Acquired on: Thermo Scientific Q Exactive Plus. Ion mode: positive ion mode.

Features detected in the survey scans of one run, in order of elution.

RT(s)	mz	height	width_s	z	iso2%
665	513.637	3.8e6	3	3	-
665	585.572	3.6e6	3	-	-
665	585.171	3.1e6	3	-	-
665	585.773	2.0e6	3	-	-
665	581.966	1.9e6	3	-	-
665	582.167	1.6e6	3	-	-
665	571.749	1.4e6	5	-	-
665	558.100	1.4e6	4	-	-
665	568.345	1.3e6	3	-	-
665	575.155	1.3e6	3	1	-
665	578.561	1.3e6	4	-	-
665	581.765	1.2e6	5	-	-
665	571.950	1.2e6	6	-	-
665	571.548	1.2e6	4	-	-
665	568.545	1.2e6	3	-	-
665	557.849	1.1e6	4	2	-
665	502.286	1.1e6	3	3	-
665	578.762	1.1e6	3	-	-
665	574.953	1.0e6	5	-	-
665	507.962	9.9e5	4	3	-
665	575.356	9.9e5	4	-	-
665	568.144	9.8e5	4	-	-
665	585.974	9.1e5	3	-	-
665	727.205	8.7e5	3	-	-
665	570.959	8.3e5	2	-	-
665	575.557	8.0e5	2	-	-
665	572.151	7.5e5	2	-	-
665	582.367	7.0e5	3	-	-
665	568.746	6.7e5	3	-	-
665	578.962	6.1e5	2	-	-
665	722.947	4.8e5	5	2	-
665	582.565	4.8e5	6	-	-
665	727.457	4.6e5	3	-	-
666	593.976	3.4e6	4	-	-
666	594.578	2.2e6	3	-	-
666	570.557	2.0e6	3	-	-
666	761.439	1.8e6	5	2	-
666	587.567	1.7e6	3	-	-
666	590.972	1.6e6	4	-	-
666	583.961	1.6e6	5	-	-
666	580.355	1.4e6	3	-	-
666	570.356	1.3e6	5	-	-
666	570.758	1.2e6	4	-	-
666	580.956	1.0e6	6	-	-
666	724.403	1.0e6	5	2	-
666	560.342	8.5e5	5	-	-
666	244.191	8.1e5	4	-	-
666	496.611	7.4e5	3	3	-
666	567.353	6.5e5	3	-	-
666	567.152	6.2e5	3	-	-
666	752.926	6.1e5	3	2	-
666	556.936	5.5e5	4	-	-
666	549.339	5.2e5	9	-	-
666	463.936	5.2e5	5	-	-
666	553.530	5.2e5	3	-	-
666	566.951	5.0e5	4	-	-
666	467.258	4.6e5	7	-	-
666	839.563	4.1e6	4	1	16
666	594.377	3.4e6	4	-	-
666	590.772	2.6e6	4	-	-
666	580.556	2.2e6	4	-	-
666	587.366	2.0e6	4	-	-
666	580.756	1.9e6	4	-	-
666	577.350	1.9e6	4	1	-
666	590.571	1.8e6	3	-	-
666	576.949	1.8e6	3	-	-
666	577.150	1.7e6	4	1	-
666	695.401	1.6e6	4	2	-
666	584.161	1.6e6	5	-	-
666	587.165	1.5e6	4	-	-
666	568.856	1.4e6	3	2	-
666	466.197	1.4e6	4	-	-
666	579.563	1.4e6	4	-	-
666	241.195	1.4e6	4	-	-
666	565.742	1.3e6	3	-	-
666	469.611	1.2e6	6	3	-
666	569.147	1.2e6	3	-	-
666	583.760	1.1e6	4	-	-
666	579.162	1.1e6	5	-	-
666	453.357	1.1e6	4	-	-
666	577.552	1.0e6	3	-	-
666	431.276	1.0e6	4	-	-
666	575.958	9.9e5	3	-	-
666	871.500	9.1e5	3	-	-
666	587.767	8.8e5	5	-	-
666	591.173	8.7e5	4	-	-
666	581.157	7.8e5	4	-	-
666	738.212	7.6e5	3	-	-
666	579.764	7.6e5	4	-	-
666	226.180	7.1e5	4	-	-
666	575.757	6.9e5	4	-	-
666	572.352	6.5e5	6	-	-
666	737.961	6.3e5	4	2	-
666	658.363	6.3e5	6	2	-
666	562.537	6.1e5	4	-	-
666	565.942	5.8e5	3	-	-
666	568.947	5.7e5	5	-	-
666	458.261	5.5e5	4	-	-
666	562.134	5.4e5	3	-	-
666	556.087	5.0e5	4	-	-
666	498.342	4.9e5	3	-	-
666	607.312	4.9e5	4	-	-
667	468.332	4.0e6	4	1	-
667	599.577	3.2e6	3	-	-
667	603.384	3.1e6	3	-	-
667	599.777	3.1e6	3	-	-
667	424.305	3.0e6	4	1	-
667	90.953	2.8e6	3	-	-
667	783.453	2.8e6	3	2	-
667	592.766	2.5e6	3	-	-
667	585.955	2.2e6	3	1	-
667	589.361	2.2e6	3	1	-
667	596.171	2.2e6	3	-	-
667	588.167	2.0e6	4	-	-
667	596.372	2.0e6	3	1	66
667	592.565	1.8e6	3	1	-
667	337.252	1.7e6	4	-	-
667	599.978	1.7e6	3	-	-
667	599.376	1.7e6	3	-	-
667	585.753	1.7e6	3	1	-
667	569.107	1.7e6	4	-	-
667	371.258	1.6e6	3	-	-
667	579.362	1.6e6	5	2	-
667	589.160	1.6e6	3	1	-
667	522.637	1.6e6	3	3	-
667	592.967	1.6e6	3	-	-
667	516.962	1.5e6	3	3	-
667	587.967	1.5e6	4	-	-
667	589.762	1.5e6	2	-	-
667	589.561	1.5e6	3	-	-
667	417.336	1.4e6	4	-	-
667	595.971	1.4e6	3	-	-
667	586.156	1.4e6	3	-	-
667	577.752	1.1e6	3	-	-
667	389.268	1.1e6	6	-	-
667	577.953	1.1e6	3	-	-
667	586.358	1.1e6	3	-	-
667	90.951	1.1e6	3	-	-
667	746.416	1.1e6	5	2	-
667	581.357	1.0e6	3	-	-
667	603.585	8.8e5	3	-	-
667	105.070	8.7e5	4	-	-
667	680.376	8.2e5	5	2	-
667	91.054	8.2e5	5	-	-
667	774.940	8.0e5	3	2	-
667	511.285	7.7e5	5	3	-
667	504.240	7.2e5	4	-	-
667	572.552	6.6e5	3	-	-
667	119.085	6.1e5	4	-	-
667	589.963	6.1e5	4	-	-
667	686.887	5.8e5	3	-	-
667	562.337	5.8e5	3	-	-
667	595.364	5.2e5	6	-	-
667	452.337	5.0e5	5	-	-
667	574.346	4.7e5	4	-	-
667	574.746	4.6e5	3	-	-
668	611.988	4.1e6	3	-	-
668	612.189	3.1e6	3	-	-
668	611.586	2.9e6	3	-	-
668	608.382	2.7e6	3	-	-
668	598.166	2.3e6	2	-	-
668	604.977	1.9e6	2	-	-
668	580.113	1.8e6	3	-	-
668	588.369	1.7e6	4	-	-
668	597.965	1.7e6	3	1	-
668	594.961	1.7e6	2	-	-
668	594.760	1.6e6	3	-	-
668	601.772	1.6e6	2	-	-
668	608.582	1.6e6	2	-	-
668	601.572	1.5e6	2	-	-
668	597.173	1.5e6	4	-	-
668	605.177	1.4e6	3	1	72
668	596.773	1.4e6	5	-	-
668	608.181	1.4e6	3	-	-
668	608.784	1.2e6	3	-	-
668	595.163	1.1e6	5	-	-
668	584.763	1.1e6	3	-	-
668	604.776	1.1e6	3	-	-
668	90.839	9.9e5	4	-	-
668	571.346	9.6e5	3	-	-
668	601.371	9.3e5	2	-	-
668	584.964	9.2e5	4	-	-
668	593.367	9.2e5	5	-	-
668	478.611	8.4e5	5	3	-
668	588.570	8.4e5	2	-	-
668	594.312	8.3e5	3	-	-
668	574.547	8.1e5	4	-	-
668	586.557	8.1e5	4	-	-
668	567.342	6.5e5	4	-	-
668	584.562	6.4e5	4	-	-
668	602.173	6.3e5	3	-	-
668	580.146	5.1e5	4	-	-
668	550.337	5.1e5	4	-	-
668	575.606	5.0e5	3	-	-
668	583.553	4.7e5	3	-	-
668	561.344	4.6e5	5	-	-
668	573.354	4.5e5	3	-	-
669	290.269	2.3e6	4	-	-
669	484.287	2.1e6	4	3	-
669	596.973	1.4e6	5	-	-
